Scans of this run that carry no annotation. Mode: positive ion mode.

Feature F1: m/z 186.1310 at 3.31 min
75.0267/27.5
77.0059/11.5
79.0216/23.9
93.0371/25.4
95.0165/13.2
107.0526/7.7
121.0679/3.7
127.0937/11.3
145.1044/40.6
163.1147/100.0

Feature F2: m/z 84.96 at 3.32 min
79.7889/1.3
82.4767/1.6
84.9603/100.0

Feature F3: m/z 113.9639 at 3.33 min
79.0548/7.0
90.9482/100.0
91.0014/3.6
91.0579/21.8
96.0812/3.6
108.9587/4.0
113.9639/45.7

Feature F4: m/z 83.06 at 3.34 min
80.0350/17.8
81.0338/11.7
83.0608/100.0

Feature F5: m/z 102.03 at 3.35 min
78.9977/5.0
79.0185/100.0
84.0531/4.0
88.0237/19.0
91.0019/3.8
92.0172/3.3
97.0080/22.9

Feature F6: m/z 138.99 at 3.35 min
79.0218/3.3
79.9495/22.5
84.9604/2.8
93.0703/3.2
95.0858/2.5
97.9598/11.5
115.9703/100.0
116.9724/9.9
121.0286/20.8
121.1013/5.0

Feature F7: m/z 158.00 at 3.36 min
78.9976/10.2
97.0082/23.5
102.0918/11.7
106.9923/73.5
125.0026/100.0
147.8425/2.9
158.0031/3.6

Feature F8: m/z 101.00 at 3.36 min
82.0119/3.0
83.0497/100.0
83.0862/3.4
86.0043/2.3
89.0025/9.3
96.0073/2.4
98.0076/3.0
101.0034/5.4

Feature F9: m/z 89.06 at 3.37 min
77.9994/21.0
86.0041/2.0
87.0046/100.0

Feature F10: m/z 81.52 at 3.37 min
78.9456/5.8
79.0184/100.0
79.0549/59.4

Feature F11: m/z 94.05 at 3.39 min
80.0350/100.0
80.8887/15.1
80.9457/32.8
82.0144/72.8
92.0003/25.6

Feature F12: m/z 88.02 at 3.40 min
76.9989/28.8
86.0034/100.0
88.0221/28.4

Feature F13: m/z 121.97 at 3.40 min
79.0184/4.4
80.9456/72.8
98.9560/22.3
116.9664/100.0

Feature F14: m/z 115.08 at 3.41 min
79.0550/9.7
90.9483/6.6
92.0001/4.9
97.0653/100.0

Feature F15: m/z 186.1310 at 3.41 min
75.0267/23.7
77.0060/8.8
79.0216/19.6
93.0370/30.4
95.0162/13.2
107.0527/10.3
121.0684/5.6
127.0938/9.1
145.1042/32.9
163.1148/100.0

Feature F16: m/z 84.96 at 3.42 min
81.4273/1.2
84.9603/100.0

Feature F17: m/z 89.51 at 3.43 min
75.4967/4.5
77.9993/24.7
87.0046/100.0
87.5061/2.3

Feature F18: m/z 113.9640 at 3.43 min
79.0548/10.8
86.0606/4.0
90.9482/100.0
91.0015/7.2
91.0579/15.5
96.0811/2.4
108.9586/7.7
113.9639/43.4

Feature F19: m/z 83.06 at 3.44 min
80.0351/52.9
80.0682/11.4
83.0609/100.0

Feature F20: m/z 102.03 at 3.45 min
75.9201/3.0
78.9976/5.4
79.0185/100.0
84.0532/5.2
88.0236/30.3
91.0019/4.4
97.0079/7.5
97.0204/3.3

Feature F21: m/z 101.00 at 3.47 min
83.0497/100.0
83.0860/4.4
87.0022/4.1
89.0024/13.2
90.0013/2.3
98.0079/4.9
101.0036/4.7

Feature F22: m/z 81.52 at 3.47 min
79.0185/100.0
79.0549/59.4

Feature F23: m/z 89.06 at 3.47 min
77.9994/23.3
86.0041/2.3
87.0046/100.0

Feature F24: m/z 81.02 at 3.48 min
79.0184/3.0
79.0548/11.3
81.0176/100.0

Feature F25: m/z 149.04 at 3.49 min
93.0333/4.1
111.0443/7.0
115.9699/26.0
121.0287/100.0
121.9663/16.8
131.0489/5.0
138.9860/17.5

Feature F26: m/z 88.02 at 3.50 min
76.9988/38.6
79.0221/5.7
86.0042/100.0
86.0080/15.2
88.0221/36.5

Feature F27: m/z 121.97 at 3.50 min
79.0182/3.6
80.9457/70.6
98.9560/17.7
116.9664/100.0

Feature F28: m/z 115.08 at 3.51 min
79.0548/6.0
90.9479/5.5
97.0652/100.0

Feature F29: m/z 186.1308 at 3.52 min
75.0267/21.4
77.0058/9.7
79.0215/23.7
93.0371/23.8
95.0164/13.5
107.0525/9.1
127.0940/9.6
145.1041/24.0
163.1148/100.0
181.1254/5.0

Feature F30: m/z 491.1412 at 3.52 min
121.0888/5.3
136.0756/9.1
149.0713/100.0
149.0835/20.0
162.0787/21.9
182.0635/8.7
282.1235/84.3
296.1399/5.5
297.1470/81.7
328.1118/5.9

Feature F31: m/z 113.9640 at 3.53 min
79.0549/3.8
86.0605/3.4
90.9482/100.0
91.0017/4.7
91.0580/11.8
96.0812/7.2
108.9588/4.4
113.9639/47.1

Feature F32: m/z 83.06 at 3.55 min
80.0350/57.1
83.0608/100.0

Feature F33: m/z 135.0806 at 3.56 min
79.0549/26.1
91.0547/7.7
93.0703/50.6
95.0496/29.6
107.0496/76.8
107.0859/100.0
135.0805/81.2

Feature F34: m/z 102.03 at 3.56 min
78.9976/3.1
79.0184/100.0
84.0532/3.5
88.0006/3.7
88.0238/27.9
91.0014/3.6
97.0079/15.0

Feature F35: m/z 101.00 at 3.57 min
77.9968/3.4
82.0116/12.9
83.0497/100.0
83.0858/2.4
89.0026/21.0
96.0078/2.7
101.0035/12.0

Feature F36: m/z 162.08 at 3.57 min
79.9494/13.5
115.9703/18.0
120.0559/82.5
135.0665/9.2
138.9860/100.0
145.0508/77.1
162.0773/51.0

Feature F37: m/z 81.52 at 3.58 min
79.0184/100.0
79.0549/63.3

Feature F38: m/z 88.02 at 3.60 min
76.9990/41.5
83.9128/6.3
86.0035/100.0
88.0222/42.3

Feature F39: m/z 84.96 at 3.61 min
84.9603/100.0
85.0289/11.8
85.0653/29.6

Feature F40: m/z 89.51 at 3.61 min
75.4967/5.0
77.9994/26.6
87.0046/100.0
87.5065/3.0

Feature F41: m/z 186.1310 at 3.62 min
75.0267/26.9
77.0060/7.5
79.0216/21.3
93.0371/27.6
95.0163/11.0
107.0526/9.4
127.0938/12.1
145.1042/30.2
163.1148/100.0
181.1252/5.4

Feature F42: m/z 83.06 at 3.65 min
80.0196/7.7
80.0351/32.2
81.0335/10.9
83.0609/100.0

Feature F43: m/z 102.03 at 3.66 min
78.9979/4.7
79.0185/100.0
84.0531/4.3
88.0236/25.1
88.9914/2.7
91.0017/3.7
97.0080/12.1

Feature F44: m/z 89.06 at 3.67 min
77.9994/25.0
87.0046/100.0

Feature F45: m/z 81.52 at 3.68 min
79.0185/100.0
79.0547/45.4

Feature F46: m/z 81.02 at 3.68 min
79.0184/3.4
79.0548/11.2
81.0176/100.0

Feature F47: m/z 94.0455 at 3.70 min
80.0351/100.0
80.9458/29.9
82.0144/77.6
82.9286/18.1
91.0017/23.3

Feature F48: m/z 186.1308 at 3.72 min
75.0267/25.3
77.0059/10.1
79.0216/25.0
93.0371/25.5
95.0163/10.5
107.0526/9.1
127.0940/10.9
145.1043/33.3
163.1148/100.0
181.1252/5.3

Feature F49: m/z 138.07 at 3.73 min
78.9504/25.6
84.9603/31.3
96.9606/10.7
102.9712/2.8
114.9711/100.0
116.9665/8.9
119.0730/4.2
132.9197/2.1
138.0693/18.9

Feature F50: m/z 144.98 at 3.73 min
75.0266/3.8
79.0216/5.9
93.0372/3.6
103.9559/11.6
121.9664/100.0
122.0195/40.0
144.9821/3.1

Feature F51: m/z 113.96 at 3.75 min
79.0548/11.1
81.9963/2.7
86.0606/2.1
90.9481/100.0
91.0017/3.2
91.0577/15.3
96.0812/4.7
108.9584/4.0

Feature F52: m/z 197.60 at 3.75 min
109.0453/12.3
110.0606/11.3
123.0248/23.9
187.0867/100.0
189.0962/23.8
191.0866/14.6

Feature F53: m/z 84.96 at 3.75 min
75.8654/1.4
76.3221/1.2
84.9603/100.0

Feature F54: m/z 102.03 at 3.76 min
78.9977/3.4
79.0185/100.0
84.0532/2.9
88.0237/44.8
97.0083/15.0

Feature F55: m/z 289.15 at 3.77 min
75.0270/4.8
83.0861/100.0
110.8877/3.0
121.8593/2.5
135.0474/13.1
246.2870/2.9
289.1465/76.9

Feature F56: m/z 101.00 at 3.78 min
82.0116/3.0
83.0498/100.0
84.0896/3.6
87.0020/4.3
89.0027/16.9
95.9540/2.2
98.0077/5.0
101.0035/9.8

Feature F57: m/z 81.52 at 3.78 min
79.0185/100.0
79.0550/36.9

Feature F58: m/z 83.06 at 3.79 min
80.0351/68.5
83.0607/100.0

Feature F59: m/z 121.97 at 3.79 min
79.0185/8.6
80.9457/68.6
98.9560/21.1
116.9665/100.0

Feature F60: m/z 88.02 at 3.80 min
76.9989/40.3
79.0182/9.3
86.0035/100.0
88.0222/31.3

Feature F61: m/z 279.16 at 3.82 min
100.1126/9.0
149.0234/100.0
249.2085/32.1

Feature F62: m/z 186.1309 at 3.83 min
75.0268/22.8
77.0060/8.4
79.0216/22.5
93.0371/24.1
95.0163/12.3
107.0526/8.4
121.0680/4.4
127.0938/10.2
145.1043/28.5
163.1149/100.0

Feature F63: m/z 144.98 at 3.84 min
75.0267/3.6
79.0215/7.2
84.9603/4.0
93.0369/2.6
95.0165/4.3
103.9559/11.7
121.9664/100.0
122.0195/36.9
144.9825/2.4

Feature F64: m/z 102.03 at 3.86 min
78.9978/2.8
79.0185/100.0
84.0532/3.9
88.0236/25.1
97.0080/5.2

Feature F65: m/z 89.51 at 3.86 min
77.9994/21.3
87.0046/100.0

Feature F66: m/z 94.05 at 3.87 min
80.0349/100.0
80.9457/25.1
82.0144/60.8
90.8800/13.4
91.0019/19.4
92.0003/14.5

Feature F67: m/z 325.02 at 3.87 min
165.0659/40.0
206.0370/2.0
231.0021/7.1
243.0022/10.2
259.9919/13.0
276.9955/100.0

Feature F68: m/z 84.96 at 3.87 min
81.7214/1.2
84.9603/100.0

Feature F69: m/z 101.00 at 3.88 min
83.0498/100.0
86.0726/2.2
89.0026/6.2
98.0078/4.8
101.0036/6.6

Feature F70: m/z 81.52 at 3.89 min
79.0185/100.0
79.0548/55.0

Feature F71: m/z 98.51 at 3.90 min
77.9995/11.3
79.0546/2.1
80.9457/5.3
81.0705/21.7
87.0046/100.0
90.9482/6.6
96.0097/10.4

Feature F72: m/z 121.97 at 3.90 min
79.0185/7.5
80.9457/77.1
98.9560/22.3
116.9665/100.0

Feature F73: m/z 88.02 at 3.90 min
76.9990/54.1
86.0034/100.0
88.0221/57.6

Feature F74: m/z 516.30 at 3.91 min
116.0708/11.4
151.0754/8.3
165.0909/7.8
189.0911/15.3
202.1438/100.0
219.1252/3.0
327.1582/10.8
370.2014/16.6
412.2128/3.4
516.2954/31.5

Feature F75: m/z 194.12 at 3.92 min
82.9342/2.8
120.1277/2.0
121.0293/2.4
121.8867/2.0
135.0440/31.2
141.9704/20.2
142.9788/5.1
156.9580/2.8
170.9728/37.2
194.1176/100.0

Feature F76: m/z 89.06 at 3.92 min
77.9994/21.5
87.0046/100.0

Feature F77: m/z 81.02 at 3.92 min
79.0185/6.1
79.0549/13.8
81.0176/100.0

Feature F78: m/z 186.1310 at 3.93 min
75.0267/25.1
77.0060/10.5
79.0216/24.6
93.0372/29.3
95.0164/12.4
107.0526/9.4
121.0683/4.6
127.0939/13.5
145.1044/31.9
163.1149/100.0

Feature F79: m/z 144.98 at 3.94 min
75.0268/4.7
77.0059/3.1
79.0215/11.8
84.9603/5.8
93.0368/5.0
95.0163/4.0
103.9560/13.1
121.9664/100.0
122.0195/39.8
144.9826/3.2

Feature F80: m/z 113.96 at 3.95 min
79.0548/11.5
81.9964/4.0
86.0604/3.2
90.9482/100.0
91.0016/9.8
91.0578/14.8
96.0812/4.2
97.0652/3.0
108.9585/5.4
113.9639/54.2

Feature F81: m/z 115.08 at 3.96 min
79.0549/7.8
91.9486/5.1
97.0653/100.0
115.0761/45.4

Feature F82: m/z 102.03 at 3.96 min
79.0185/100.0
84.0531/6.2
88.0237/24.3
91.0012/3.0
97.0083/9.6

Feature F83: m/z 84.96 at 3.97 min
82.0757/1.1
84.9602/100.0

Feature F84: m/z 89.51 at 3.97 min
75.4967/5.6
77.9993/24.5
87.0046/100.0
87.5061/2.9

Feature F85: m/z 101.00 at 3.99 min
83.0497/100.0
83.0860/4.7
86.0040/3.7
87.0019/5.1
89.0024/8.6
98.0078/3.5
101.0034/4.9

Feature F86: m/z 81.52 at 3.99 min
79.0185/100.0
79.0548/48.9

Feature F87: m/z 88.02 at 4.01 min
76.9988/54.5
79.0219/15.0
86.0042/100.0
86.0082/14.0
88.0221/56.5

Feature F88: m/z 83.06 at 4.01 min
80.0350/16.8
83.0609/100.0

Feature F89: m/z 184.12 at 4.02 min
75.0268/17.8
77.0061/18.2
79.0216/11.8
81.0705/36.9
93.0373/16.5
95.0163/46.1
101.9500/8.9
113.9635/4.4
143.0885/10.1
161.0992/100.0

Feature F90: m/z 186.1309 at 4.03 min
75.0267/24.0
77.0060/9.1
79.0216/21.5
93.0371/24.9
95.0164/12.0
107.0527/10.0
127.0940/11.1
145.1043/27.6
163.1149/100.0
181.1250/4.6

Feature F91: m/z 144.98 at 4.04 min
75.0266/5.0
77.0059/2.7
79.0215/12.3
84.9603/5.0
93.0370/5.5
95.0164/5.0
103.9558/10.4
121.9663/100.0
122.0194/34.6

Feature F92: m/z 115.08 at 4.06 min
79.0549/8.1
91.0266/3.2
97.0652/100.0
97.1015/5.8

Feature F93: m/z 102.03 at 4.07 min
79.0185/100.0
84.0532/3.0
88.0236/36.5
91.0017/7.2
97.0083/6.4

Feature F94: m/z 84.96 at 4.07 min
77.2352/1.2
82.4763/2.8
84.9603/100.0

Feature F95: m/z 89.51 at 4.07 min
75.4967/3.6
77.9994/23.1
87.0046/100.0
87.5057/2.4

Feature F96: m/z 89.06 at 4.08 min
77.9994/19.9
87.0046/100.0

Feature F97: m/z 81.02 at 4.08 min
78.0640/0.5
79.0185/3.5
79.0548/12.5
81.0176/100.0

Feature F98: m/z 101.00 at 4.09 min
82.0119/3.4
83.0497/100.0
83.0861/4.5
84.0893/3.8
87.0019/3.3
89.0027/5.8
98.0079/5.0
101.0035/2.6

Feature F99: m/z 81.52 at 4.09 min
79.0185/100.0
79.0548/51.2

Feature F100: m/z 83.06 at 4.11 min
80.0350/31.2
83.0609/100.0

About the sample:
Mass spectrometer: Q Exactive
Preparation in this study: 137 standards mixed equimolar at 10 uM, serial 1:10 dilutions to 100 pM; analysed on a Q Exactive, injected in triplicate on different days.
Dose: 100 nM
Run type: standard
Material: mixture of 137 standard compounds
Method: Q Exactive
Title: 137 Standarts QE No Background
Keywords: Calibration Curve, 137 Standards
